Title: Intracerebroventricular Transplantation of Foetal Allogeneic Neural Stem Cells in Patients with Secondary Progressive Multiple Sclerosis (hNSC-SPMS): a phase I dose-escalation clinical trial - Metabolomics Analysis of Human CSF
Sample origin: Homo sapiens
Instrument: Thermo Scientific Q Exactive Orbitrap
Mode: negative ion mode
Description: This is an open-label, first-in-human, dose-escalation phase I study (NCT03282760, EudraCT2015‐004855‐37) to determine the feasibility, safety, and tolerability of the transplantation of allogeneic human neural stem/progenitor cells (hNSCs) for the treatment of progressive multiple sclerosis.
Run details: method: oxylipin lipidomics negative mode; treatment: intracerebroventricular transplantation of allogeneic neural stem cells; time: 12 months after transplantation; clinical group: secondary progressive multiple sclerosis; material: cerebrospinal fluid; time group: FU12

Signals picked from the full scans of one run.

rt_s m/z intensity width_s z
146 365.904 7.8e4 3 -
146 240.064 7.6e4 13 -
146 340.964 7.3e4 2 -
146 287.045 6.4e4 3 -
146 279.013 5.5e4 2 -
146 309.014 4.8e4 2 -
146 215.009 4.2e4 128 -
146 344.961 3.4e4 2 -
146 383.983 3.2e4 3 -
146 330.935 2.6e4 2 -
146 411.949 2.5e4 2 -
146 329.927 2.5e4 3 -
146 378.919 2.0e4 21 -
146 390.077 3.6e4 120 -
146 267.929 3.3e4 65 -
146 331.071 3.2e4 2 -
146 367.014 3.1e4 2 -
146 145.930 2.7e4 50 -
146 204.966 2.3e4 81 -
146 292.995 2.2e4 1 -
146 179.936 2.0e4 55 -
146 300.026 1.3e5 3 -
146 301.023 8.8e4 3 -
146 222.684 4.4e4 5 -
146 353.014 2.7e4 3 -
146 236.912 2.5e4 71 -
147 270.079 1.8e5 2 1
147 185.118 1.0e5 82 -
148 327.974 2.5e4 4 -
148 201.113 1.3e5 9 1
148 223.094 2.4e4 7 -
149 282.995 2.9e4 8 -
149 301.006 1.9e5 3 -
149 285.090 3.8e4 2 -
149 302.005 3.6e4 3 -
149 303.003 2.2e4 2 -
149 322.050 2.0e4 4 -
149 583.257 6.0e4 2 -
149 375.025 2.4e4 8 -
149 309.135 2.2e4 2 -
150 228.160 2.1e5 3 1
150 159.102 1.2e5 4 1
150 271.119 4.7e4 5 -
151 187.133 5.3e4 31 -
151 239.129 2.2e4 16 -
151 118.926 6.2e4 4 -
151 148.949 2.3e4 65 -
152 368.069 3.1e5 2 1
152 164.004 9.7e4 2 -
152 436.056 5.0e4 2 -
152 125.872 2.1e4 40 -
152 300.026 1.1e5 3 -
152 301.023 7.6e4 3 -
152 195.102 4.0e4 2 -
152 353.014 2.7e4 3 -
152 367.014 2.3e4 2 -
152 253.955 3.6e4 66 -
152 229.054 3.6e4 2 -
153 182.118 2.4e4 43 -
154 409.224 3.6e4 2 -
154 339.920 2.6e4 70 -
155 237.044 3.7e4 2 -
155 118.926 6.0e4 2 -
155 417.213 4.0e4 5 -
156 411.239 5.8e4 2 -
157 309.102 2.4e5 4 1
157 487.255 6.2e4 4 -
157 152.978 4.8e4 71 -
158 367.159 6.0e4 2 -
158 271.155 5.6e4 7 -
158 500.053 2.1e4 2 -
159 166.086 3.2e4 141 -
159 197.118 2.1e4 85 -
159 211.046 2.8e5 3 -
159 242.038 2.7e5 3 1
159 243.036 2.1e5 3 -
159 168.999 1.4e5 3 -
159 151.987 7.3e4 2 -
159 288.044 5.4e4 2 -
159 277.016 4.6e4 2 -
159 343.962 4.5e4 3 -
159 152.985 4.0e4 2 -
159 152.967 3.9e4 2 -
159 289.041 3.7e4 2 -
159 385.962 3.4e4 2 -
159 340.964 2.8e4 2 -
159 213.025 2.8e4 3 -
159 485.978 2.5e4 2 -
159 269.151 2.5e4 80 -
159 342.964 2.5e4 2 -
159 212.045 2.3e4 2 -
159 331.009 2.1e4 2 -
159 375.933 2.0e4 2 -
160 371.190 4.9e4 3 -
160 323.885 2.2e4 62 -
160 384.064 4.1e4 2 -
161 249.978 1.7e5 70 -
161 118.926 5.6e4 4 -
161 206.972 3.2e4 68 -
161 127.039 2.6e4 14 -
162 116.920 4.6e4 85 -
162 355.177 2.8e4 3 -
163 178.977 9.2e4 72 -
163 339.181 4.4e4 2 -
164 443.171 2.3e4 3 -
165 118.926 5.4e4 2 -
165 369.174 2.5e4 3 -
166 215.129 1.1e5 10 1
166 237.111 2.6e4 7 -
166 208.061 2.2e4 9 -
166 431.229 9.5e4 7 1
166 245.083 4.0e4 2 -
167 118.926 5.7e4 2 -
167 166.050 2.3e4 16 -
168 310.164 9.1e4 3 1
168 300.135 2.1e4 2 -
169 264.158 3.0e4 3 -
170 226.987 7.5e4 5 -
170 158.892 4.6e4 148 -
171 443.171 2.9e4 2 -
171 300.026 2.4e5 2 -
171 301.023 1.6e5 3 -
171 225.007 1.4e5 3 -
171 367.014 7.5e4 2 -
171 345.032 6.9e4 3 1
171 353.014 6.6e4 2 -
171 355.011 2.9e4 2 -
171 223.376 2.2e4 3 -
172 340.015 1.1e5 3 1
172 260.049 4.0e4 3 -
172 361.997 2.3e4 2 -
172 296.025 3.1e4 2 -
172 304.038 2.6e4 2 -
172 255.160 2.4e4 48 -
172 239.903 2.8e4 68 -
174 303.989 1.1e5 72 -
174 118.926 5.2e4 5 -
174 251.096 2.8e4 7 -
175 369.174 3.8e4 2 -
175 178.948 2.2e4 84 -
177 222.085 2.2e4 3 -
177 127.039 2.5e4 8 -
178 118.926 5.7e4 6 -
178 161.893 4.8e4 72 -
178 127.038 2.4e4 3 -
178 223.375 2.1e4 5 -
179 304.040 4.4e4 4 -
179 199.133 8.1e4 87 -
179 269.140 2.4e4 4 -
179 309.102 1.3e5 3 1
179 214.153 5.1e4 8 -
180 273.171 6.5e4 12 -
181 377.004 3.1e4 3 -
181 624.339 2.9e4 3 -
181 289.070 3.7e4 5 -
181 304.965 2.9e4 2 -
181 127.038 2.4e4 5 -
182 118.926 5.9e4 4 -
182 613.360 3.9e4 3 -
182 221.082 1.8e5 5 1
182 302.005 9.9e4 3 -
182 303.003 6.2e4 3 -
182 282.995 5.9e4 3 -
182 347.011 5.3e4 2 -
182 336.983 2.1e4 2 -
182 281.137 4.4e4 7 -
183 299.187 3.0e4 7 -
184 115.919 3.3e5 91 -
184 310.005 2.4e4 2 -
184 175.959 3.3e4 93 -
184 211.133 3.0e4 13 -
184 127.038 2.2e4 7 -
185 375.025 1.9e5 4 1
185 357.014 9.1e4 4 1
185 431.123 2.5e4 96 -
186 287.045 2.5e4 2 -
186 229.144 1.1e5 7 1
186 118.926 5.2e4 7 -
186 439.153 3.9e4 9 -
186 315.058 2.3e5 3 -
186 351.035 9.5e4 2 1
186 291.016 8.6e4 3 -
186 403.946 7.6e4 3 1
186 413.975 5.3e4 3 -
186 300.043 4.7e4 3 -
186 316.057 4.7e4 3 -
186 385.021 3.7e4 2 -
186 317.054 3.6e4 2 -
186 359.022 2.8e4 2 -
186 365.035 2.5e4 2 -
186 295.155 2.0e4 2 -
187 511.291 3.0e4 2 -
187 239.092 9.8e4 3 -
187 173.117 8.5e4 38 -
187 195.102 3.6e4 3 -
188 249.113 5.1e4 6 -
188 624.339 3.7e4 3 -
189 256.192 2.5e4 3 -
190 221.118 1.2e5 7 -
190 289.106 4.1e4 4 -
192 127.039 2.3e4 6 -
192 194.049 2.2e4 81 -
192 223.134 2.2e5 3 1
192 473.239 5.3e4 3 -
192 427.234 3.5e4 3 -
193 215.165 5.7e4 11 -
193 209.154 1.6e5 4 1
193 315.181 7.7e4 4 1
193 321.132 2.5e4 4 -
194 253.145 7.7e4 4 1
195 118.926 5.5e4 4 -
196 301.024 4.7e4 7 -
196 427.032 2.8e4 5 -
196 193.086 1.7e5 3 -
196 300.026 5.7e4 6 -
196 217.112 3.4e4 61 -
196 255.054 5.4e4 3 -
196 127.039 2.8e4 5 -
197 299.027 3.1e5 6 -
197 269.212 1.1e5 150 -
197 413.975 1.0e5 3 1
197 292.015 7.4e4 2 -
197 371.975 7.4e4 3 -
197 359.022 5.7e4 2 -
197 684.036 4.7e4 2 1
197 387.097 4.6e4 20 1
197 368.977 4.1e4 2 -
197 405.089 3.7e4 2 -
197 280.988 3.6e4 3 -
197 359.002 3.3e4 2 -
197 405.027 3.2e4 3 -
197 271.228 3.2e4 101 -
197 397.980 2.8e4 2 -
197 415.014 2.8e4 2 -
197 488.946 2.7e4 2 -
197 355.029 2.5e4 1 -
197 671.099 2.2e4 6 -
197 343.052 2.2e4 2 -
197 385.024 3.2e5 2 1
197 300.043 2.8e5 2 1
197 316.057 2.0e5 2 -
197 357.014 1.5e5 2 1
197 419.960 1.4e5 2 -
197 301.005 1.4e5 2 -
197 686.013 1.4e5 2 1
197 403.946 1.3e5 3 1
197 272.992 1.3e5 2 -
197 434.991 1.3e5 2 1
197 208.975 1.3e5 2 -
197 527.021 1.2e5 2 1
197 454.981 1.2e5 2 1
197 301.041 1.1e5 2 -
197 421.084 9.9e4 2 1
197 321.030 9.8e4 2 -
197 154.946 9.4e4 2 -
197 436.970 8.7e4 2 -
197 364.931 8.6e4 2 -
197 400.989 8.3e4 2 -
197 228.983 8.2e4 2 -
197 370.977 7.7e4 2 -
197 461.960 7.4e4 2 -
197 420.958 6.9e4 2 -
197 453.012 6.6e4 2 -
197 226.024 6.3e4 4 -
197 397.003 6.2e4 2 -
197 399.010 5.8e4 2 -
197 296.510 5.7e4 2 -
197 282.995 5.7e4 2 -
197 431.031 5.4e4 2 1
197 416.962 5.3e4 2 -
197 293.013 4.9e4 2 -
197 215.004 4.9e4 2 -
197 446.994 4.5e4 2 -
197 377.004 4.5e4 2 -
197 487.948 4.5e4 2 -
197 507.031 4.4e4 2 -
197 559.996 4.2e4 2 -
197 210.955 4.0e4 2 -
197 393.053 3.7e4 2 -
197 383.033 3.5e4 2 -
197 408.933 3.1e4 2 -
197 486.950 2.9e4 2 -
197 405.053 2.8e4 2 -
197 367.035 2.8e4 2 -
197 438.966 2.6e4 2 -
197 463.957 2.5e4 2 -
197 259.119 2.4e4 6 -
197 345.032 2.3e4 3 -
197 435.100 2.3e4 2 -
197 256.236 2.2e4 62 -
197 433.009 2.2e4 3 -
197 419.051 2.0e4 64 -
197 320.033 2.8e5 2 1
197 287.045 2.1e5 2 -
197 375.025 1.8e5 2 1
197 227.986 1.2e5 2 -
197 180.973 1.1e5 71 -
197 418.962 1.1e5 2 -
197 317.626 1.0e5 2 -
197 297.582 9.2e4 2 -
197 245.996 7.7e4 2 -
197 561.975 6.0e4 2 1
197 385.012 5.6e4 2 -
197 223.376 5.0e4 2 -
197 296.519 4.6e4 2 -
197 246.994 4.5e4 3 -
197 409.932 3.8e4 2 -
197 410.930 3.3e4 2 -
197 288.044 3.0e4 1 -
197 302.005 2.9e4 2 -
197 468.977 2.8e4 2 -
197 363.765 2.8e4 1 -
197 127.039 2.8e4 4 -
197 373.972 2.6e4 1 -
197 102.932 2.2e4 2 -
197 172.957 2.0e4 2 -
198 227.165 1.0e5 8 1
198 156.980 3.7e4 74 -
198 204.940 2.5e4 53 -
199 658.158 4.3e4 111 -
199 255.197 3.6e4 142 -
199 391.073 2.5e4 96 -
199 191.107 2.1e4 4 -
199 261.098 3.5e4 10 -
200 177.091 3.5e4 4 -
201 285.207 2.5e4 8 -
201 160.892 7.0e4 148 -
202 397.221 2.0e4 3 -
202 329.233 1.7e5 5 1
202 243.160 7.9e4 6 -
202 139.006 3.1e4 74 -
203 355.028 3.0e5 6 -
203 239.670 2.3e5 4 -
203 464.113 1.9e5 182 -
203 582.141 1.1e5 121 -
204 384.950 1.6e5 3 -
204 485.997 8.2e4 5 -
204 243.035 3.0e5 3 -
204 411.238 2.0e5 2 -
204 277.033 1.7e5 4 -
204 357.014 1.7e5 2 -
204 192.980 1.6e5 3 -
204 409.970 1.5e5 4 -
204 381.966 1.5e5 5 -
204 203.060 1.4e5 71 -
204 150.987 1.3e5 3 -
204 151.005 2.3e5 3 -
204 221.048 2.3e5 3 -
204 351.034 2.0e5 3 -
204 365.035 1.8e5 2 -
204 158.978 1.6e5 99 -
204 375.024 1.5e5 4 -
204 164.926 1.5e5 100 -
204 309.031 1.5e5 2 -
204 143.070 1.5e5 3 -
204 285.082 1.4e5 4 -
205 206.996 2.9e5 3 -
205 655.160 2.8e5 186 -
205 185.117 1.4e5 30 -
205 146.922 9.8e4 14 -
205 307.035 3.0e5 5 -
205 123.055 1.0e5 23 -
205 463.234 1.9e5 6 -
206 583.138 9.8e4 23 -
206 145.049 8.4e4 10 -
206 433.964 6.0e4 3 -
206 373.953 1.6e5 9 -
206 657.158 1.3e5 137 -
206 464.237 6.4e4 1 -
206 158.892 6.0e4 18 -
206 136.893 4.1e4 2 -
207 656.160 1.6e5 165 -
207 121.028 9.7e4 29 -
207 530.043 7.1e4 2 -
207 101.932 6.7e4 34 -
207 143.045 5.7e4 25 -
207 128.034 5.3e4 26 -
207 743.139 5.3e4 2 -
207 299.051 4.6e4 2 -
207 185.081 4.1e4 11 -
207 181.097 3.5e4 25 -
207 171.065 3.3e4 22 -
207 581.141 2.5e5 159 -
207 171.026 1.3e5 25 -
207 121.039 6.3e4 5 -
207 155.081 6.3e4 14 -
207 153.102 4.6e4 5 -
207 304.914 4.6e4 5 -
207 232.997 8.5e4 3 -
207 430.006 7.1e4 3 -
207 465.110 7.0e4 12 -
207 321.982 5.1e4 2 -
207 127.086 4.9e4 6 -
207 125.034 4.2e4 19 -
207 105.044 3.5e4 17 -
208 161.045 6.9e4 18 -
208 215.128 4.4e4 4 -
208 134.046 4.2e4 4 -
208 102.932 3.9e4 2 -
208 124.039 3.0e4 4 -
